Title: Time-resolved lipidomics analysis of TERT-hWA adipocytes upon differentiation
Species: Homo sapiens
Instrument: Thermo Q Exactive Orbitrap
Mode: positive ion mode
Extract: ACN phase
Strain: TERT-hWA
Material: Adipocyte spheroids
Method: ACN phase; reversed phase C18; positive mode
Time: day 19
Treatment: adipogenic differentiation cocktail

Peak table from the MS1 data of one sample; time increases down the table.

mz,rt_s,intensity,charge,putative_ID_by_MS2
726.5449,708,2.4e5,1,
537.5367,716,1.3e7,1,
559.5185,716,7.0e6,1,
582.5945,716,5.2e6,1,
638.6573,716,8.1e5,1,
575.4925,716,6.5e5,1,
624.6416,716,3.1e5,1,
568.5791,716,2.0e5,1,
684.2046,722,1.4e7,1,
452.3228,722,4.2e5,-,
728.5605,724,9.4e5,1,C41H79NO7P+
812.6180,727,4.6e5,1,PC 38:3; C46H86NO8P [M+H]+
615.4975,727,4.3e5,1,
610.5421,727,2.8e5,1,
770.6071,727,2.4e5,1,
774.6020,730,3.1e5,-,
589.4816,732,1.3e6,1,
744.5917,732,7.6e5,1,
584.5264,732,6.2e5,1,DG 32:1; C35H66O5 [M+NH4]+
605.4558,732,3.0e5,1,
702.5448,735,3.3e6,1,C39H76NO7P [M+H]+
724.5268,735,5.8e5,1,C39H76NO7P [M+Na]+
746.5090,735,2.8e5,1,
744.1717,740,3.9e5,1,
624.2377,754,3.8e6,1,
746.6070,754,5.5e5,1,
652.5527,759,6.1e5,1,
657.5081,759,5.1e5,1,
673.4818,759,2.0e5,-,
626.5370,770,5.1e5,1,
631.4924,770,4.4e5,1,
811.6702,773,2.8e5,1,C47H92N2O6P+
746.5708,776,5.7e5,1,
810.5999,778,2.7e5,1,
788.6177,781,2.8e6,1,PC 36:1; C44H86NO8P [M+H]+
553.4602,787,2.4e6,1,
548.5050,789,1.7e7,1,C35H66NO3+
569.4341,789,6.5e6,1,
576.5360,789,5.3e6,1,
475.4157,789,5.5e5,1,
562.5207,789,3.2e5,1,
531.4784,789,2.6e5,1,
785.6547,789,2.0e5,1,
758.2231,795,7.6e6,1,
565.5680,810,6.7e6,1,C36H73N2O2+
587.5497,810,3.9e6,1,
610.6258,810,2.3e6,1,
666.6885,810,4.2e5,1,
603.5235,810,3.3e5,1,
643.5284,810,3.1e5,1,
638.5731,810,2.3e5,1,
617.5128,816,4.8e5,1,
612.5575,816,2.5e5,1,
818.1900,816,2.1e5,1,
730.5757,818,4.1e5,1,
591.4973,824,2.2e5,1,
698.2564,832,6.7e6,1,
680.5838,842,2.1e5,1,
654.5681,850,3.6e6,1,TG 36:1; C39H72O6 [M+NH4]+
659.5235,850,2.8e6,1,
813.6861,850,1.2e6,1,SM 42:2;O2; C47H93N2O6P [M+H]+
675.4974,850,9.3e5,1,
682.5995,850,8.1e5,1,
628.5525,856,3.3e5,1,C37H70O6 [M+NH4]+
633.5080,856,2.5e5,1,
832.2420,864,2.2e6,1,
647.4600,866,4.2e6,1,
787.6703,882,4.3e5,1,
772.2752,899,2.9e6,1,
593.5992,904,1.2e6,1,
615.5811,904,7.8e5,1,
638.6572,904,3.6e5,1,
906.2609,923,5.3e5,1,
682.5995,928,9.8e5,1,TG 38:1; C41H76O6 [M+NH4]+
687.5547,928,8.2e5,1,C41H76O6 [M+Na]+
703.5283,928,2.7e5,1,
656.5839,942,3.3e5,1,C39H74O6 [M+NH4]+
661.5393,942,2.8e5,1,C39H74NaO6+
846.2943,960,5.2e5,1,
815.7017,971,5.1e5,1,SM 42:1;O2; C47H95N2O6P [M+H]+
715.5862,990,2.1e5,1,
710.6308,992,2.6e5,1,TG 40:1; C43H80O6 [M+NH4]+
351.0999,1078,2.7e5,-,
818.7246,1099,6.1e5,1,
823.6799,1099,6.1e5,1,
792.7088,1110,8.5e5,1,
797.6641,1110,7.9e5,1,
813.6382,1110,2.9e5,1,
766.6931,1115,2.3e5,1,
771.6484,1115,1.9e5,1,
770.8522,1161,2.2e5,-,
846.7559,1163,4.7e5,1,TG 50:3; C53H96O6 [M+NH4]+
851.7111,1163,4.4e5,1,C53H96O6 [M+Na]+
359.2410,1168,2.0e5,-,
820.7404,1174,2.7e6,1,TG 48:2; C51H94O6 [M+NH4]+
825.6956,1174,2.4e6,1,
841.6694,1174,6.7e5,1,
848.7694,1174,2.5e5,1,
634.8773,1179,4.8e5,-,
794.7246,1182,7.8e5,1,
